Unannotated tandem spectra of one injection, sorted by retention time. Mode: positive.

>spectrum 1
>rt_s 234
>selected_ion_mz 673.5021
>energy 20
145.0324 ... 13
177.0360 ... 6
177.0566 ... 100
178.0557 ... 10
311.2961 ... 3
673.4991 ... 12
END

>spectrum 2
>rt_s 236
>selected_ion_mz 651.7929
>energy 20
111.0517 ... 4
115.0793 ... 6
123.1189 ... 4
133.0876 ... 27
137.0605 ... 4
147.0462 ... 6
177.1130 ... 6
221.1447 ... 8
251.1261 ... 4
283.2242 ... 4
283.2607 ... 96
284.2669 ... 29
311.2929 ... 100
312.2947 ... 18
327.2838 ... 5
459.2983 ... 5
545.4458 ... 5
626.4985 ... 4
END

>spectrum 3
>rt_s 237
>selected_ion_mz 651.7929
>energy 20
133.0861 ... 10
177.1074 ... 3
177.1170 ... 3
239.1388 ... 3
283.2603 ... 100
284.2570 ... 2
284.2712 ... 9
311.2955 ... 51
312.2993 ... 5
END

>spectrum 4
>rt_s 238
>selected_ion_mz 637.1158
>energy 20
131.0701 ... 8
133.0905 ... 23
137.0658 ... 10
148.0855 ... 5
177.1097 ... 13
243.1202 ... 7
250.2561 ... 9
265.1630 ... 6
283.2627 ... 100
284.2600 ... 6
284.2705 ... 8
301.1786 ... 9
311.2336 ... 28
311.2968 ... 82
312.2895 ... 9
312.3021 ... 31
312.3142 ... 13
548.4354 ... 7
END

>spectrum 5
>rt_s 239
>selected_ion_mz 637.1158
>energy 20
124.1162 ... 4
133.0856 ... 7
137.0500 ... 4
202.1555 ... 4
207.0955 ... 3
219.1359 ... 4
247.2276 ... 4
267.2876 ... 4
271.1187 ... 16
283.2652 ... 100
284.2627 ... 8
284.2761 ... 22
297.7987 ... 3
311.2990 ... 64
312.2975 ... 10
375.1953 ... 5
419.2370 ... 3
464.2454 ... 4
END

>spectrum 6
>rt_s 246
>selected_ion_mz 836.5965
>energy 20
133.0902 ... 24
177.0567 ... 5
177.1115 ... 6
181.0868 ... 3
195.1304 ... 9
243.1185 ... 3
283.1898 ... 3
283.2658 ... 100
284.2603 ... 11
284.2744 ... 7
311.2934 ... 89
312.3026 ... 20
357.1949 ... 4
393.2021 ... 3
419.2309 ... 4
828.5648 ... 5
829.0885 ... 6
836.5988 ... 4
END

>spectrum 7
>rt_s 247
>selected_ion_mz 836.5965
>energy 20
133.0863 ... 9
133.0924 ... 4
177.1139 ... 9
283.1732 ... 4
283.2635 ... 100
284.2644 ... 20
311.2604 ... 8
311.2936 ... 92
311.3058 ... 29
312.2805 ... 6
312.2972 ... 11
313.2976 ... 6
487.4091 ... 5
790.5120 ... 10
828.0878 ... 5
829.0828 ... 4
829.6008 ... 4
836.5877 ... 7
END

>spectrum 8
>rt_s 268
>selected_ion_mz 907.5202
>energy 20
541.2034 ... 7
541.2248 ... 3
542.2123 ... 5
569.2022 ... 100
570.2034 ... 50
571.2071 ... 20
572.2067 ... 2
597.1977 ... 26
598.2013 ... 15
599.1967 ... 7
600.2213 ... 2
601.2263 ... 5
628.1882 ... 3
628.2155 ... 14
629.2235 ... 77
630.2247 ... 39
631.2240 ... 17
907.5164 ... 26
END

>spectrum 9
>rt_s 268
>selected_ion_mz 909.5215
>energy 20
541.2010 ... 8
542.2104 ... 10
569.2024 ... 82
570.2053 ... 100
571.2037 ... 55
572.2078 ... 14
597.1966 ... 29
598.1998 ... 34
599.1613 ... 7
599.1936 ... 14
628.2172 ... 10
629.2206 ... 76
630.2254 ... 73
631.2020 ... 11
631.2270 ... 43
632.2185 ... 13
907.5214 ... 16
909.5223 ... 29
END

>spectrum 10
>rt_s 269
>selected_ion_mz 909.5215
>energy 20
541.2065 ... 9
542.2107 ... 12
569.2020 ... 90
570.2050 ... 100
571.2045 ... 57
572.1974 ... 22
597.2004 ... 33
598.2005 ... 33
599.1957 ... 19
600.2028 ... 7
601.2260 ... 6
628.2120 ... 15
629.2226 ... 75
630.2251 ... 85
631.2229 ... 41
632.2214 ... 16
907.5242 ... 11
909.5203 ... 24
END

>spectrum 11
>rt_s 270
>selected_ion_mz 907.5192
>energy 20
495.1603 ... 3
541.2051 ... 10
542.2051 ... 5
569.2014 ... 100
570.2029 ... 54
570.3467 ... 4
571.2055 ... 23
597.1940 ... 36
598.1970 ... 16
599.1957 ... 7
601.2291 ... 4
602.2402 ... 3
628.2148 ... 17
628.2433 ... 3
629.2216 ... 84
630.2252 ... 41
631.2273 ... 24
907.5183 ... 34
END

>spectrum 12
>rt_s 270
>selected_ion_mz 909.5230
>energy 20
541.2137 ... 7
542.2065 ... 9
553.1906 ... 7
569.2021 ... 89
570.2036 ... 100
571.1722 ... 8
571.2037 ... 54
572.2087 ... 9
597.1967 ... 28
598.2022 ... 29
599.1633 ... 5
599.1961 ... 15
629.2228 ... 81
630.2261 ... 75
631.2238 ... 44
632.2330 ... 10
907.5150 ... 10
909.5258 ... 19
END

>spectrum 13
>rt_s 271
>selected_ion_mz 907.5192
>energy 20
495.1801 ... 4
541.1885 ... 2
541.2119 ... 8
543.2271 ... 5
569.1996 ... 100
570.2034 ... 53
571.2053 ... 15
597.1952 ... 35
598.1637 ... 2
598.2012 ... 12
599.1954 ... 3
601.2221 ... 3
602.2220 ... 2
628.2161 ... 18
629.2233 ... 76
630.2226 ... 49
631.2247 ... 19
907.5173 ... 24
END

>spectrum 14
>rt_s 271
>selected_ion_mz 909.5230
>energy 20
541.2128 ... 9
569.2015 ... 100
570.2059 ... 100
571.0369 ... 9
571.1999 ... 55
572.2112 ... 11
597.1929 ... 24
598.1989 ... 43
599.1634 ... 16
599.2062 ... 15
612.2210 ... 7
628.2125 ... 13
629.2191 ... 74
630.2297 ... 78
631.2063 ... 11
631.2338 ... 41
632.2183 ... 11
909.5350 ... 23
END

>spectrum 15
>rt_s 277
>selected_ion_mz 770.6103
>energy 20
184.0726 ... 100
185.0774 ... 5
250.2485 ... 5
262.2525 ... 61
263.2573 ... 21
277.2237 ... 5
313.2666 ... 8
328.3428 ... 5
337.2686 ... 5
572.5410 ... 20
590.5438 ... 7
591.5738 ... 9
592.5605 ... 19
610.5689 ... 18
610.5939 ... 21
629.5416 ... 13
752.5962 ... 8
753.6163 ... 6
END

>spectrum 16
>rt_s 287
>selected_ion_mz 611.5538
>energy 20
109.0986 ... 70
121.0977 ... 10
123.1128 ... 21
133.0970 ... 17
135.1185 ... 16
137.1345 ... 10
161.1350 ... 30
173.1293 ... 11
177.1633 ... 28
239.1885 ... 15
245.2110 ... 10
313.2563 ... 15
314.2766 ... 27
315.2857 ... 18
336.2619 ... 10
363.3145 ... 31
474.4230 ... 12
611.5628 ... 100
END

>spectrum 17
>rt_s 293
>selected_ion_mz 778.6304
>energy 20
184.0733 ... 3
282.2818 ... 10
300.2932 ... 14
339.3230 ... 3
440.4029 ... 4
640.5905 ... 4
648.6261 ... 6
649.6425 ... 2
666.6375 ... 100
667.6471 ... 57
667.7913 ... 2
668.6505 ... 14
669.6493 ... 2
END

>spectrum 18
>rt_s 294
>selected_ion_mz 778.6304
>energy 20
252.2574 ... 3
264.2741 ... 3
275.2469 ... 3
282.2773 ... 14
283.2842 ... 6
300.2923 ... 12
437.6928 ... 3
648.6320 ... 4
649.6390 ... 3
666.6401 ... 100
667.6446 ... 42
668.6216 ... 6
668.6555 ... 7
END

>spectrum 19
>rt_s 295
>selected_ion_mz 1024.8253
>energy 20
117.0876 ... 1
162.1248 ... 2
283.2324 ... 2
283.2598 ... 73
284.2643 ... 14
285.2650 ... 2
311.2484 ... 2
311.2975 ... 58
312.3051 ... 21
314.2957 ... 3
338.3302 ... 2
1022.8248 ... 2
1024.8241 ... 100
END

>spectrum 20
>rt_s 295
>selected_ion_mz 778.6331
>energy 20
106.9562 ... 2
123.1201 ... 2
184.0770 ... 4
264.2645 ... 9
265.2534 ... 3
265.2698 ... 3
282.2795 ... 20
300.2924 ... 14
301.2906 ... 3
648.6002 ... 3
666.6373 ... 100
667.6453 ... 62
668.6337 ... 5
668.6631 ... 6
END

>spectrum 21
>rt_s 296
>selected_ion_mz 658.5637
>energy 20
109.1093 ... 9
110.0242 ... 8
111.0391 ... 23
111.0455 ... 30
111.0527 ... 31
111.1150 ... 11
112.0517 ... 12
129.0520 ... 25
129.0596 ... 15
165.1607 ... 17
179.1884 ... 8
239.2409 ... 20
367.2870 ... 21
368.2982 ... 16
385.2952 ... 100
623.5179 ... 56
623.5414 ... 41
624.5313 ... 25
END

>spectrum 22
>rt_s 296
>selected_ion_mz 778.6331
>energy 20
184.0711 ... 3
264.2653 ... 6
282.2738 ... 11
283.2594 ... 3
300.2907 ... 15
445.7942 ... 2
620.8618 ... 2
648.6401 ... 4
649.6381 ... 3
666.6393 ... 100
667.6454 ... 54
668.6477 ... 9
681.2481 ... 2
END

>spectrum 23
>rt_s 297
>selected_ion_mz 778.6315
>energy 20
133.0891 ... 3
184.0684 ... 20
262.2527 ... 18
262.2689 ... 3
263.2569 ... 3
264.2633 ... 4
280.2714 ... 2
282.2733 ... 5
282.2883 ... 6
300.2737 ... 3
300.2942 ... 8
311.3064 ... 6
408.3849 ... 3
600.5703 ... 10
649.6398 ... 4
666.6398 ... 100
667.6342 ... 52
672.7328 ... 4
END

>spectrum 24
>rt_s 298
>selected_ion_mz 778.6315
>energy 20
184.0686 ... 8
184.0803 ... 7
246.2379 ... 5
262.2533 ... 80
263.2576 ... 6
264.2594 ... 5
282.2758 ... 18
300.2878 ... 7
588.5654 ... 11
600.5798 ... 42
600.6943 ... 11
601.5707 ... 15
602.5740 ... 15
648.6215 ... 6
649.6129 ... 5
666.6306 ... 100
667.6398 ... 59
668.6505 ... 15
END

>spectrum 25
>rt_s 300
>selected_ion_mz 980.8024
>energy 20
283.2343 ... 4
283.2623 ... 88
284.2438 ... 3
284.2660 ... 19
311.2543 ... 3
311.2946 ... 100
311.3239 ... 6
312.2858 ... 13
312.2976 ... 10
313.3017 ... 3
327.2835 ... 2
376.0307 ... 3
END

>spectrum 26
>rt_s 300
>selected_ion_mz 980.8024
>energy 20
177.0576 ... 5
211.1240 ... 3
283.2637 ... 85
284.2644 ... 9
285.7124 ... 6
311.2625 ... 4
311.2883 ... 92
311.3033 ... 44
312.2987 ... 25
312.3122 ... 6
327.2882 ... 3
355.3253 ... 3
443.3847 ... 3
619.8421 ... 4
745.5330 ... 3
963.7528 ... 4
978.6829 ... 6
980.7986 ... 100
END

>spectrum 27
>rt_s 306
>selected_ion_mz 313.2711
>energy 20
109.0975 ... 71
109.1036 ... 100
146.1160 ... 82
167.1862 ... 86
196.7777 ... 86
214.1098 ... 64
290.3190 ... 64
313.2667 ... 96
END

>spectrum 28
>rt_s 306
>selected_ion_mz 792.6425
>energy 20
184.0773 ... 2
264.2610 ... 2
264.2755 ... 3
265.2488 ... 4
282.2740 ... 6
283.2593 ... 4
300.2887 ... 9
300.3070 ... 3
662.6192 ... 2
662.6528 ... 3
680.6545 ... 100
681.6169 ... 10
681.6555 ... 47
682.6232 ... 8
682.6583 ... 8
682.6805 ... 3
792.6401 ... 2
END

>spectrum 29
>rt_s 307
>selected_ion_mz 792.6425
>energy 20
282.2841 ... 8
283.2744 ... 4
300.2896 ... 14
301.2955 ... 3
634.6297 ... 3
662.6500 ... 5
663.6319 ... 5
680.6550 ... 100
681.6538 ... 44
682.6649 ... 3
683.6769 ... 3
END

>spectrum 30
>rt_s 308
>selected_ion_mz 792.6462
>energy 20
264.2636 ... 3
265.2513 ... 4
282.2809 ... 18
283.2577 ... 3
283.2818 ... 5
284.2689 ... 3
300.2917 ... 7
662.6626 ... 4
680.5515 ... 2
680.6564 ... 100
681.6550 ... 58
682.6580 ... 6
792.6351 ... 2
END

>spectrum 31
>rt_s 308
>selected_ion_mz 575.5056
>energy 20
107.0841 ... 9
107.0888 ... 4
109.1004 ... 21
110.1071 ... 4
121.1003 ... 8
145.1223 ... 4
245.2259 ... 4
262.9914 ... 27
263.2343 ... 7
283.2657 ... 7
311.2908 ... 19
311.3065 ... 5
311.3397 ... 5
313.2496 ... 6
313.2684 ... 16
501.4666 ... 6
539.4337 ... 7
575.5011 ... 100
END

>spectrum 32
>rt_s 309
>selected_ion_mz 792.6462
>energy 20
264.2639 ... 6
282.2836 ... 11
283.2636 ... 3
300.2853 ... 10
301.2945 ... 4
400.3963 ... 7
662.6409 ... 3
680.6574 ... 100
681.6598 ... 50
682.6569 ... 18
682.6902 ... 4
END

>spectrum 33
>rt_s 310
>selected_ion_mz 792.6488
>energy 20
264.2625 ... 4
264.2762 ... 4
282.2813 ... 8
283.2561 ... 3
283.2798 ... 2
300.2869 ... 7
301.3002 ... 2
662.6458 ... 4
663.6409 ... 4
680.6498 ... 100
681.6326 ... 15
681.6642 ... 42
682.5143 ... 3
682.6530 ... 7
712.2790 ... 3
END

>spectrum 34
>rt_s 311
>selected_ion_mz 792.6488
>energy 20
135.0970 ... 2
239.2295 ... 2
264.2522 ... 5
264.2677 ... 4
282.2794 ... 7
283.2754 ... 5
284.2852 ... 2
300.2218 ... 22
300.2713 ... 2
300.2950 ... 10
662.6346 ... 4
663.6428 ... 3
663.6845 ... 3
680.6540 ... 100
681.6561 ... 53
682.6522 ... 9
792.6564 ... 4
END

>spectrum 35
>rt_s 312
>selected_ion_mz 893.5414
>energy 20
283.2591 ... 8
311.2840 ... 8
311.2980 ... 8
481.1944 ... 5
555.2225 ... 92
556.2239 ... 56
557.2192 ... 10
557.2454 ... 9
583.2209 ... 22
584.2233 ... 19
585.2101 ... 5
614.2391 ... 54
615.2446 ... 100
616.2420 ... 56
617.2477 ... 20
618.2399 ... 4
833.5291 ... 3
893.5381 ... 49
END

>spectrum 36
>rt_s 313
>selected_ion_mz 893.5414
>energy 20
283.2604 ... 8
311.2937 ... 8
465.6538 ... 2
481.1791 ... 4
555.2240 ... 100
556.2246 ... 48
557.2292 ... 26
558.2295 ... 4
583.2195 ... 23
584.2147 ... 13
585.2241 ... 5
586.2164 ... 3
587.2392 ... 4
614.2329 ... 45
615.2437 ... 98
616.2442 ... 48
617.2437 ... 21
893.5429 ... 36
END

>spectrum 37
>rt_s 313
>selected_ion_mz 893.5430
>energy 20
283.2634 ... 6
311.2796 ... 4
311.2938 ... 6
481.1890 ... 6
555.2224 ... 100
556.2241 ... 55
557.2252 ... 22
582.1979 ... 2
583.2170 ... 26
584.2229 ... 15
585.2153 ... 6
614.2384 ... 41
615.2419 ... 93
616.2455 ... 48
617.2449 ... 24
833.5040 ... 2
834.5266 ... 3
893.5433 ... 39
END

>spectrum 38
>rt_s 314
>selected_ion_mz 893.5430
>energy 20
283.2620 ... 5
311.2962 ... 3
481.1834 ... 7
482.1911 ... 2
555.2212 ... 100
556.2261 ... 53
557.2287 ... 20
558.2355 ... 2
583.2177 ... 30
584.2202 ... 11
585.2205 ... 4
587.2482 ... 3
614.2368 ... 55
615.2427 ... 96
616.2430 ... 51
617.2453 ... 22
893.5403 ... 41
END

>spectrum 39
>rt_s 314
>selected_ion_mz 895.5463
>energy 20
483.1990 ... 6
555.2243 ... 81
556.2254 ... 95
557.2225 ... 49
557.2508 ... 10
558.2209 ... 18
583.2076 ... 8
583.2353 ... 8
584.2216 ... 25
585.2147 ... 12
586.2079 ... 4
614.2430 ... 25
615.2391 ... 76
616.2427 ... 100
617.2441 ... 44
618.2444 ... 11
893.5392 ... 9
895.5491 ... 33
END

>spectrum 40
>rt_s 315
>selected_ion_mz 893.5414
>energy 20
283.2662 ... 2
311.2874 ... 2
481.1845 ... 5
539.2206 ... 2
555.2216 ... 98
556.2264 ... 45
557.2254 ... 25
583.2160 ... 27
584.2168 ... 13
585.2195 ... 5
614.2375 ... 51
615.1647 ... 3
615.2433 ... 100
616.2439 ... 53
617.2429 ... 18
833.5267 ... 2
893.5453 ... 42
END

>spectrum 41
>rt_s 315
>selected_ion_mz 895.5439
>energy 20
482.1944 ... 9
555.2235 ... 86
556.2271 ... 100
557.2239 ... 58
558.2000 ... 7
558.2322 ... 13
583.2208 ... 20
584.2167 ... 30
585.2180 ... 13
589.2537 ... 5
614.2359 ... 26
615.2433 ... 99
616.2459 ... 100
617.2448 ... 58
618.2465 ... 17
834.5193 ... 5
893.5366 ... 9
895.5480 ... 46
END

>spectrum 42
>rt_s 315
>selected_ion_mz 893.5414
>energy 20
481.1872 ... 4
482.1928 ... 3
483.1802 ... 2
483.2027 ... 3
555.2238 ... 95
556.2266 ... 51
557.2307 ... 22
558.2365 ... 3
582.2158 ... 3
583.2178 ... 31
584.2197 ... 13
585.2157 ... 5
614.2374 ... 55
615.2423 ... 100
616.2474 ... 55
617.2416 ... 22
618.2605 ... 3
893.5417 ... 43
END

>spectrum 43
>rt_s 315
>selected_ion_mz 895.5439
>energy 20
482.1773 ... 10
553.4927 ... 5
555.2234 ... 65
556.2234 ... 100
557.1968 ... 12
557.2238 ... 50
558.2089 ... 6
558.2381 ... 11
583.2178 ... 19
584.2216 ... 15
585.2212 ... 10
614.2395 ... 23
615.2427 ... 74
616.2424 ... 90
617.2437 ... 44
618.2592 ... 8
893.5370 ... 7
895.5468 ... 31
END

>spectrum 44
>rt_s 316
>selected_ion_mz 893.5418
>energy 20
481.1903 ... 5
483.1993 ... 3
529.2057 ... 3
555.2228 ... 88
556.2243 ... 55
557.2319 ... 19
582.2233 ... 4
583.2202 ... 19
584.2163 ... 14
585.2230 ... 6
587.2322 ... 2
598.0444 ... 3
614.2355 ... 54
615.2397 ... 100
616.2451 ... 50
617.2328 ... 17
617.2631 ... 6
893.5409 ... 35
END

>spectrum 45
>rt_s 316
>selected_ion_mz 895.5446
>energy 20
482.2030 ... 5
555.2203 ... 68
556.2239 ... 100
557.1980 ... 10
557.2283 ... 59
558.2289 ... 16
583.2136 ... 12
584.2110 ... 11
584.2480 ... 15
585.2146 ... 8
614.2374 ... 21
615.2460 ... 79
616.2436 ... 96
617.2432 ... 50
618.2470 ... 13
618.2657 ... 6
893.5406 ... 12
895.5491 ... 30
END

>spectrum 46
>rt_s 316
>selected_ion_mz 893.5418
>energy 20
322.7010 ... 2
481.1895 ... 5
482.1951 ... 4
483.1976 ... 2
555.2218 ... 85
556.2256 ... 38
557.2241 ... 20
583.2189 ... 25
584.2184 ... 13
585.2175 ... 5
614.2368 ... 52
615.2439 ... 100
616.2437 ... 57
617.2272 ... 6
617.2540 ... 16
893.5436 ... 40
END

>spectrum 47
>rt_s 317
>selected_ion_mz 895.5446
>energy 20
482.1971 ... 7
555.2276 ... 55
556.2289 ... 79
557.2243 ... 63
558.2259 ... 14
583.2113 ... 25
584.2192 ... 16
585.1982 ... 5
585.2319 ... 9
614.2408 ... 29
615.2294 ... 62
615.2584 ... 32
616.2440 ... 100
617.2464 ... 57
618.2298 ... 13
618.2598 ... 5
893.5300 ... 11
895.5389 ... 30
END

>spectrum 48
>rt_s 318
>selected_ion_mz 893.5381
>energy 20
481.1862 ... 8
510.3878 ... 5
539.2223 ... 3
540.2202 ... 7
555.2233 ... 98
556.2241 ... 34
557.2211 ... 20
558.2068 ... 4
582.2295 ... 4
583.2177 ... 19
584.2244 ... 9
614.2367 ... 86
615.2428 ... 100
616.2277 ... 26
616.2585 ... 26
617.2455 ... 14
862.4135 ... 4
893.5287 ... 48
END

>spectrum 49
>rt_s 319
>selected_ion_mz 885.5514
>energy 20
547.2335 ... 52
548.2332 ... 20
549.2434 ... 5
579.2491 ... 3
579.2709 ... 3
580.2650 ... 4
606.2520 ... 11
607.2554 ... 100
608.2609 ... 40
609.2632 ... 8
825.4856 ... 4
825.5253 ... 2
857.5598 ... 8
858.5283 ... 3
858.5546 ... 8
885.5613 ... 55
END

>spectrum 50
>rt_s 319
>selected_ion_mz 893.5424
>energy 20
371.1399 ... 7
482.1791 ... 4
555.2245 ... 96
556.1797 ... 8
556.2122 ... 23
556.2518 ... 10
557.2230 ... 18
583.2205 ... 12
584.2114 ... 7
585.2183 ... 5
614.2131 ... 22
614.2410 ... 89
615.2391 ... 100
616.1508 ... 4
616.2034 ... 8
616.2478 ... 55
617.2468 ... 19
893.5490 ... 53
END

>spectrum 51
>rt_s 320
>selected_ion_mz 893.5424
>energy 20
481.1880 ... 7
483.1745 ... 5
483.2023 ... 12
554.2169 ... 8
555.2196 ... 100
555.2437 ... 24
556.2183 ... 40
557.2217 ... 24
557.2397 ... 7
582.2045 ... 7
583.2195 ... 12
585.2153 ... 5
614.2106 ... 25
614.2483 ... 51
615.2430 ... 61
616.2453 ... 87
617.2517 ... 14
893.5428 ... 44
END

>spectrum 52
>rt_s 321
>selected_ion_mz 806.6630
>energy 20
264.2721 ... 3
265.2498 ... 3
282.2808 ... 20
283.2899 ... 2
300.2846 ... 10
300.3063 ... 2
301.2945 ... 2
412.4038 ... 3
477.3791 ... 2
624.5015 ... 2
677.6584 ... 4
694.6681 ... 100
695.6768 ... 59
696.6819 ... 9
806.6605 ... 3
END

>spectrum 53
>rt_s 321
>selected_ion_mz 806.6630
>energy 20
252.2673 ... 2
264.2702 ... 5
282.2813 ... 16
300.2851 ... 7
300.2953 ... 12
676.6627 ... 2
677.6658 ... 5
694.6680 ... 100
695.6742 ... 53
696.6813 ... 17
806.6736 ... 2
END

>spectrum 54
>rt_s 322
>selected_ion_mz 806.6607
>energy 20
282.2787 ... 13
300.2844 ... 8
676.6576 ... 6
677.6617 ... 3
694.5797 ... 2
694.6696 ... 100
695.6467 ... 14
695.6733 ... 35
696.6674 ... 9
697.6754 ... 2
END

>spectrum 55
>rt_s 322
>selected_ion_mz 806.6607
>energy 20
264.2593 ... 3
264.2769 ... 3
282.2813 ... 13
282.2922 ... 4
300.2887 ... 10
301.2961 ... 5
349.7607 ... 2
677.6394 ... 3
694.6691 ... 100
695.6769 ... 61
696.6680 ... 12
696.7139 ... 4
806.6705 ... 4
END

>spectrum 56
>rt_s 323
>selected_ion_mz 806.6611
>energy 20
262.2467 ... 2
264.2664 ... 6
265.2589 ... 3
282.2737 ... 12
282.2876 ... 12
283.2879 ... 3
300.2895 ... 13
301.2908 ... 4
312.3071 ... 3
676.6396 ... 4
694.6661 ... 100
694.6945 ... 27
695.5709 ... 2
695.6545 ... 43
695.6862 ... 31
696.6608 ... 3
696.6876 ... 7
789.6437 ... 2
END

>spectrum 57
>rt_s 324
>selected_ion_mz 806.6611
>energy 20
215.1456 ... 8
264.2668 ... 9
265.2482 ... 2
275.1765 ... 5
282.2709 ... 5
282.2860 ... 12
284.2655 ... 2
300.2851 ... 8
425.3120 ... 3
694.6733 ... 100
695.6757 ... 50
696.6740 ... 12
701.5258 ... 2
788.6405 ... 4
END

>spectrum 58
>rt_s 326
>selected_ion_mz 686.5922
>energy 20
111.0444 ... 46
129.0561 ... 36
239.2416 ... 22
267.2716 ... 30
342.0126 ... 9
385.2768 ... 26
385.2975 ... 93
386.3032 ... 24
389.0072 ... 16
395.3197 ... 8
413.3213 ... 38
413.3360 ... 29
414.3285 ... 11
631.6265 ... 7
651.5542 ... 100
652.5518 ... 97
653.5580 ... 10
669.5764 ... 12
END

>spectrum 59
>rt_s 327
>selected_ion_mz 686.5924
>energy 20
111.0447 ... 44
129.0568 ... 53
151.1524 ... 9
220.7555 ... 8
239.2338 ... 8
385.2881 ... 100
386.2987 ... 17
395.3051 ... 30
413.3167 ... 60
413.3392 ... 29
575.4929 ... 20
651.5357 ... 32
651.5663 ... 39
652.5506 ... 9
652.5765 ... 10
667.6244 ... 20
669.5505 ... 8
669.5912 ... 10
END

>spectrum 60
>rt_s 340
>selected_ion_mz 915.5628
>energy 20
312.3075 ... 5
515.2402 ... 7
531.2368 ... 24
532.2427 ... 15
559.2398 ... 14
560.2261 ... 7
591.2602 ... 100
592.2407 ... 52
592.2764 ... 10
593.2647 ... 5
596.0013 ... 5
637.2565 ... 14
638.2592 ... 7
838.4955 ... 4
869.5594 ... 16
870.5419 ... 8
871.5632 ... 5
915.5609 ... 22
END

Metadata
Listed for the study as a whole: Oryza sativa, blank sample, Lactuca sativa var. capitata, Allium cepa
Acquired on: Waters Xevo G2 Q-Tof
Sample: tissue: vegetative shoot apex, leaf; organism: Ananas comosus
Dataset: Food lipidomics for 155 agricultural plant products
